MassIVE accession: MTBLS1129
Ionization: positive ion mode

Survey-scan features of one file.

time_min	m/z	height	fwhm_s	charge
0.56	145.049	7.7e3	2	-
0.56	393.000	5.7e3	2	-
0.56	244.971	4.3e3	3	-
0.56	377.023	4.3e3	2	-
0.56	365.008	4.3e3	2	-
0.56	174.003	4.2e3	2	-
0.56	146.996	4.1e3	2	-
0.56	180.544	3.9e3	3	-
0.56	167.510	3.8e3	3	-
0.57	346.997	1.6e4	3	-
0.57	302.970	7.2e3	3	-
0.57	204.380	5.0e3	1	-
0.57	158.505	4.7e3	3	-
0.57	191.981	4.5e3	2	-
0.57	183.006	4.3e3	3	-
0.58	96.044	8.1e3	2	-
0.58	337.056	7.2e3	1	-
0.58	285.981	5.9e3	2	-
0.58	249.046	5.0e3	3	-
0.59	265.023	3.1e4	4	-
0.59	87.026	5.9e3	3	-
0.59	422.016	3.8e3	2	-
0.59	324.043	3.1e4	2	1
0.59	313.049	5.2e3	4	-
0.60	401.060	8.0e3	3	1
0.60	193.003	3.1e4	3	-
0.60	236.970	1.0e4	3	-
0.60	288.029	8.3e3	2	-
0.60	206.021	6.8e3	3	-
0.60	300.007	5.1e3	2	-
0.60	317.538	5.1e3	2	-
0.60	360.014	4.5e3	2	2
0.60	256.990	4.0e3	4	-
0.61	205.021	3.1e4	3	-
0.61	272.967	3.0e4	3	-
0.61	247.141	2.7e4	3	-
0.61	295.061	1.8e4	3	-
0.61	156.020	1.7e4	2	2
0.61	138.671	1.4e4	2	-
0.61	120.019	1.3e4	3	1
0.61	117.520	1.2e4	3	-
0.61	160.029	1.0e4	4	-
0.61	341.057	9.9e3	2	1
0.61	292.001	9.4e3	2	-
0.61	94.040	7.5e3	3	-
0.61	140.067	7.4e3	2	-
0.61	327.001	6.7e3	2	1
0.61	216.020	6.6e3	3	-
0.61	347.009	6.0e3	2	-
0.61	138.782	4.7e3	2	-
0.61	97.006	4.6e3	2	-
0.61	409.999	4.0e3	2	-
0.61	165.025	4.0e3	2	-
0.61	177.024	4.0e3	6	-
0.61	447.073	3.8e3	4	-
0.61	237.989	2.3e4	3	-
0.61	117.517	1.1e4	3	-
0.61	108.514	9.4e3	3	-
0.61	239.006	7.9e3	3	-
0.61	499.027	7.2e3	2	-
0.61	87.999	6.1e3	3	-
0.61	207.019	4.7e3	3	-
0.61	290.974	4.1e3	3	-
0.63	332.076	4.9e3	3	-
0.63	258.943	5.2e3	5	-
0.63	166.072	4.6e3	3	-
0.64	404.016	6.5e3	4	-
0.64	347.023	6.1e3	3	-
0.64	229.155	1.2e4	2	-
0.64	218.980	4.4e3	4	-
0.65	110.008	2.1e4	2	-
0.68	150.077	1.6e4	3	-
0.68	118.085	4.7e3	3	-
0.68	253.981	3.9e3	3	-
0.68	405.208	1.9e4	3	1
0.68	288.965	9.9e3	4	-
0.68	84.044	9.0e3	4	-
0.68	221.014	8.3e3	2	1
0.68	125.517	6.1e3	4	-
0.68	338.040	5.5e3	3	-
0.68	116.511	4.4e3	5	-
0.68	239.050	4.2e3	3	-
0.68	265.973	3.9e3	2	-
0.69	320.030	2.4e4	3	-
0.69	232.013	1.6e4	3	-
0.69	343.024	1.3e4	3	-
0.69	227.032	9.7e3	3	-
0.69	209.022	8.9e3	4	-
0.69	510.011	7.4e3	3	1
0.69	278.020	7.0e3	4	-
0.69	181.021	7.0e3	3	-
0.69	229.976	6.9e3	4	-
0.69	487.019	6.3e3	3	-
0.69	449.072	6.2e3	2	1
0.69	338.045	6.0e3	3	-
0.69	257.059	5.9e3	3	-
0.69	121.990	5.4e3	4	-
0.69	315.050	4.3e3	3	-
0.70	110.034	3.4e4	3	-
0.70	269.529	1.3e4	4	2
0.70	297.038	1.2e4	3	-
0.70	273.038	1.2e4	4	-
0.70	366.035	9.9e3	3	1
0.70	227.035	9.6e3	4	-
0.70	167.996	9.5e3	4	-
0.70	172.014	9.2e3	3	2
0.70	258.035	8.3e3	3	-
0.70	198.025	6.6e3	4	-
0.70	257.063	6.4e3	3	-
0.70	139.998	5.0e3	3	-
0.70	418.004	4.9e3	3	-
0.70	455.952	4.8e3	3	1
0.70	237.995	4.5e3	3	-
0.70	296.028	4.5e3	3	-
0.70	306.990	4.4e3	3	-
0.70	91.018	4.2e3	4	-
0.70	262.040	4.0e3	3	-
0.70	100.024	3.8e3	5	-
0.70	255.006	7.7e3	2	-
0.70	202.518	6.1e3	3	-
0.70	327.067	4.0e3	3	-
0.71	241.156	1.3e4	4	1
0.71	202.515	5.3e3	8	-
0.71	370.052	4.3e3	6	-
0.71	223.032	8.4e3	6	2
0.73	128.950	1.6e4	324	-
0.75	139.987	4.7e3	19	-
0.75	167.011	4.6e3	4	-
0.75	185.023	4.1e3	9	-
0.77	203.033	5.7e3	5	-
0.77	255.945	4.6e3	5	-
0.77	195.966	8.7e3	6	-
0.77	218.977	4.7e3	5	-
0.77	151.034	3.9e3	13	-
0.78	79.018	5.8e3	18	-
0.78	257.975	4.0e3	3	-
0.79	187.055	4.1e3	11	-
0.80	206.047	9.6e3	6	1
0.81	218.151	6.3e3	18	1
0.81	118.122	6.1e3	7	-
0.82	347.038	7.6e3	7	-
0.82	346.019	9.7e3	6	-
0.82	196.987	6.7e3	6	-
0.83	113.034	2.9e4	6	-
0.83	171.535	2.0e4	6	2
0.83	181.025	7.4e3	4	-
0.83	180.539	4.5e3	5	-
0.83	162.529	1.6e4	6	-
0.83	313.051	1.4e4	6	1
0.83	264.051	9.1e3	5	2
0.83	330.035	8.4e3	6	1
0.84	203.007	1.5e4	4	-
0.84	291.987	5.5e3	10	-
0.84	192.008	8.4e3	6	-
0.84	380.996	7.2e3	7	-
0.84	135.029	5.9e3	8	-
0.84	386.042	5.3e3	4	-
0.85	364.065	1.7e4	7	1
0.85	402.011	7.2e3	8	-
0.85	210.018	6.8e3	6	-
0.85	203.151	5.0e3	6	-
0.85	405.060	5.0e3	3	-
0.85	386.048	4.4e3	9	-
0.85	412.981	4.3e3	6	1
0.86	323.542	4.3e3	2	-
0.86	573.101	4.2e3	3	1
0.86	562.066	4.0e3	4	1
0.86	213.122	3.8e3	4	-
0.86	464.097	1.7e4	3	1
0.86	301.077	3.9e3	8	1
0.86	527.095	3.8e3	3	-
0.87	283.024	1.4e4	5	-
0.87	121.064	1.3e4	4	1
0.87	117.057	4.4e3	4	-
0.87	204.063	2.1e4	4	1
0.87	118.064	1.7e4	4	-
0.87	401.101	1.5e4	3	-
0.87	250.054	5.5e3	4	-
0.87	77.038	4.3e3	4	-
0.88	220.026	6.5e3	6	-
0.88	103.054	5.6e3	4	-
0.88	109.064	4.4e3	4	-
0.88	317.999	1.1e4	4	1
0.88	349.986	5.0e3	5	-
0.89	248.149	1.7e4	7	-
0.89	327.032	1.2e4	5	-
0.90	230.187	4.4e3	7	-
0.90	255.945	3.9e3	3	-
0.91	170.012	4.7e3	4	-
0.92	419.061	3.8e3	7	-
0.92	304.066	8.3e3	4	1
0.92	279.092	8.0e3	23	-
0.92	378.033	5.6e3	6	-
0.92	301.142	4.9e3	2	-
0.92	457.991	3.8e3	5	-
0.93	344.057	1.9e4	5	1
0.93	322.078	1.9e4	5	-
0.93	360.024	1.9e4	5	-
0.93	180.516	1.2e4	5	-
0.93	457.997	3.9e3	4	-
0.93	86.096	3.4e4	3	1
0.93	189.521	1.1e4	5	-
0.93	347.149	4.7e3	3	-
0.93	286.054	4.3e3	3	-
0.93	491.114	3.8e3	3	-
0.96	218.977	4.1e3	13	-
0.97	241.153	6.1e3	3	-
0.97	118.122	4.8e3	3	-
0.97	220.023	4.1e3	4	-
0.97	134.117	4.8e3	23	-
0.97	236.999	4.2e3	5	-
0.97	257.975	4.2e3	3	-
0.98	176.038	2.2e4	3	1
1.00	385.095	6.2e3	3	-
1.00	360.178	5.8e3	3	1
1.00	229.087	4.1e3	4	-
1.00	421.096	4.0e3	4	-
1.01	301.143	3.4e4	3	-
1.01	347.149	2.5e4	3	1
1.01	470.185	1.9e4	3	1
1.01	399.110	1.6e4	3	1
1.01	200.076	1.0e4	4	1
1.01	364.137	9.3e3	3	-
1.01	300.006	8.7e3	5	-
1.01	454.216	7.6e3	3	-
1.01	488.193	5.6e3	3	1
1.01	462.196	5.2e3	3	2
1.01	302.152	4.3e3	3	-
1.01	403.105	4.2e3	4	-
1.01	317.116	4.2e3	3	-
1.01	385.663	4.1e3	2	-
1.01	341.136	4.0e3	3	-
1.01	275.090	7.3e3	5	-
1.01	232.026	5.1e3	3	-
1.01	323.124	5.0e3	3	-
1.01	318.015	4.3e3	5	-
1.02	88.952	3.0e4	1	-
1.02	141.000	2.3e4	1	-
1.02	77.038	1.8e4	2	-
1.02	198.940	1.7e4	2	-
1.02	88.021	1.5e4	1	-
1.02	91.053	1.0e4	1	-
1.02	280.095	9.3e3	2	-
1.02	345.072	7.3e3	2	-
1.02	428.002	3.8e3	3	-
1.06	257.975	5.0e3	2	-
1.07	267.056	3.8e3	3	-
1.08	255.943	6.7e3	8	-
1.10	241.156	6.3e3	5	-
1.10	127.049	6.1e3	2	-
1.11	255.945	6.6e3	2	-
1.11	241.153	6.3e3	8	-
1.13	231.907	5.0e3	4	-
1.13	236.999	4.5e3	9	-
1.15	141.958	2.6e4	76	-
1.15	162.006	4.3e3	14	-
1.15	272.933	4.4e3	10	-
1.17	231.904	4.9e3	3	-
1.18	195.963	5.5e3	40	-
1.19	184.001	5.1e3	41	-
1.19	276.143	1.4e4	5	1
1.19	294.155	4.2e3	8	-
1.20	280.092	6.1e3	7	1
1.20	159.968	9.9e3	53	-
1.20	139.986	4.9e3	16	-
1.20	218.977	4.4e3	3	-
1.22	273.955	1.5e4	19	-
1.23	257.975	6.0e3	9	-
1.24	255.942	7.6e3	3	-
1.24	158.961	7.1e3	25	-
1.24	162.009	4.0e3	5	-
1.24	239.966	3.8e3	2	-
1.25	218.974	4.7e3	6	-
1.26	185.022	6.0e3	16	-
1.27	136.061	1.8e4	5	-
1.27	257.979	6.4e3	2	-
1.27	130.016	3.8e3	6	-
1.27	237.002	3.8e3	3	-
1.28	290.085	9.9e3	5	-
1.29	257.975	5.8e3	3	-
1.29	272.936	4.5e3	2	-
1.31	218.145	1.6e4	3	-
1.31	348.069	1.3e4	6	1
1.33	111.010	4.7e3	76	-
1.37	218.151	1.2e4	31	-
1.37	129.979	3.9e3	7	-
1.38	236.070	3.0e4	26	-
1.39	110.008	2.9e4	71	-
1.39	185.113	5.3e3	10	-
1.39	162.005	4.0e3	6	-
1.39	255.945	8.2e3	19	-
1.40	255.942	7.5e3	8	-
1.40	215.092	7.3e3	78	-
1.40	112.006	4.7e3	67	-
1.40	239.966	3.8e3	21	1
1.40	218.977	4.5e3	15	-
1.41	162.009	3.9e3	3	-
1.42	186.049	4.1e3	5	-
1.43	272.933	4.8e3	16	-
1.46	257.979	6.0e3	2	-
1.46	231.907	5.4e3	17	-
1.47	162.006	3.9e3	3	-
1.48	306.081	3.3e4	6	-
1.48	322.054	1.1e4	7	-
1.49	159.027	1.4e4	8	-
1.49	135.029	5.9e3	5	-
1.49	574.161	9.0e3	4	1
1.50	284.099	1.9e4	5	-
1.50	371.050	6.9e3	6	1
1.50	119.034	6.1e3	6	-
1.50	193.003	4.8e3	5	-
1.50	353.040	1.9e4	6	-
1.50	269.086	4.0e3	7	-
1.50	368.049	4.0e3	5	-
1.51	220.999	1.4e4	6	-
1.51	308.046	9.0e3	8	-
1.51	229.155	7.6e3	3	-
1.51	309.042	6.3e3	8	1
1.52	88.952	2.4e4	1	-
1.52	198.940	1.9e4	2	-
1.52	77.038	1.8e4	1	-
1.52	285.102	1.5e4	1	-
1.52	163.028	1.5e4	2	-
1.52	194.154	1.4e4	1	-
1.52	88.021	1.3e4	1	-
1.52	100.112	1.3e4	2	-
1.52	231.908	1.1e4	15	-
1.52	299.046	1.1e4	2	-
1.52	220.875	1.1e4	2	-
1.52	318.877	1.1e4	2	-
1.52	350.836	9.6e3	2	-
1.52	151.034	9.6e3	23	-
1.52	280.097	8.2e3	2	-
1.52	368.846	4.8e3	3	-
1.52	467.024	4.7e3	1	-
1.53	257.975	6.8e3	6	-
1.53	185.023	5.6e3	7	-
1.55	126.991	4.3e3	38	-
1.56	272.933	4.5e3	2	-
1.56	218.974	4.5e3	6	-
1.57	236.999	4.5e3	10	-
1.58	130.966	1.4e4	77	-
1.58	185.114	5.5e3	8	-
1.58	236.070	3.0e4	21	-
1.58	255.945	7.7e3	3	-
1.60	236.995	3.8e3	2	-
1.60	145.005	3.8e3	2	-
1.62	298.040	8.1e3	20	-
1.63	255.942	7.6e3	2	-
1.64	272.933	4.9e3	5	-
1.65	101.949	4.8e3	58	-
1.65	218.977	4.5e3	8	-
1.67	158.961	7.3e3	9	-
1.68	185.559	3.8e3	50	-
1.69	128.019	2.3e4	52	-
1.69	255.945	8.0e3	5	-
1.69	272.936	4.6e3	2	-
1.69	257.975	6.8e3	6	-
1.72	187.055	6.1e3	50	1
1.72	290.085	8.1e3	5	-
1.72	220.023	7.5e3	50	-
1.72	306.060	6.1e3	4	-
1.72	162.007	4.9e3	25	-
1.73	273.955	1.3e4	26	-
1.73	203.034	9.9e3	50	-
1.73	290.945	9.0e3	9	-
1.73	195.961	5.0e3	13	-
1.74	118.122	9.8e3	46	1
1.75	145.001	4.2e3	17	-
1.75	257.979	6.8e3	4	-
1.76	130.016	3.9e3	17	-
1.77	272.933	4.5e3	6	-
1.77	160.987	1.6e4	51	-
1.77	334.028	1.0e4	3	-
1.77	629.098	4.2e3	2	-
1.78	134.117	1.3e4	8	-
1.78	293.072	7.2e3	3	-
1.78	262.163	3.8e3	4	-
1.78	291.050	2.3e4	4	-
1.78	159.027	1.4e4	4	-
1.79	123.054	1.1e4	2	-
1.79	273.951	1.1e4	2	-
1.80	185.023	6.6e3	15	-
1.81	79.018	8.2e3	50	-
1.81	255.942	8.1e3	6	-
1.82	294.045	8.4e3	2	-
1.82	195.965	4.3e3	3	-
1.83	297.106	4.8e3	3	-
1.84	209.090	3.1e4	3	1
1.84	174.054	1.2e4	3	1
1.84	118.065	1.1e4	2	1
1.84	167.012	8.9e3	50	-
1.84	255.945	8.5e3	3	-
1.84	94.065	7.3e3	3	-
1.84	290.945	7.2e3	5	-
1.84	246.206	5.5e3	3	-
1.84	120.044	4.6e3	3	-
1.85	209.093	3.0e4	3	-
1.85	136.075	1.5e4	2	-
1.85	126.991	4.3e3	8	-
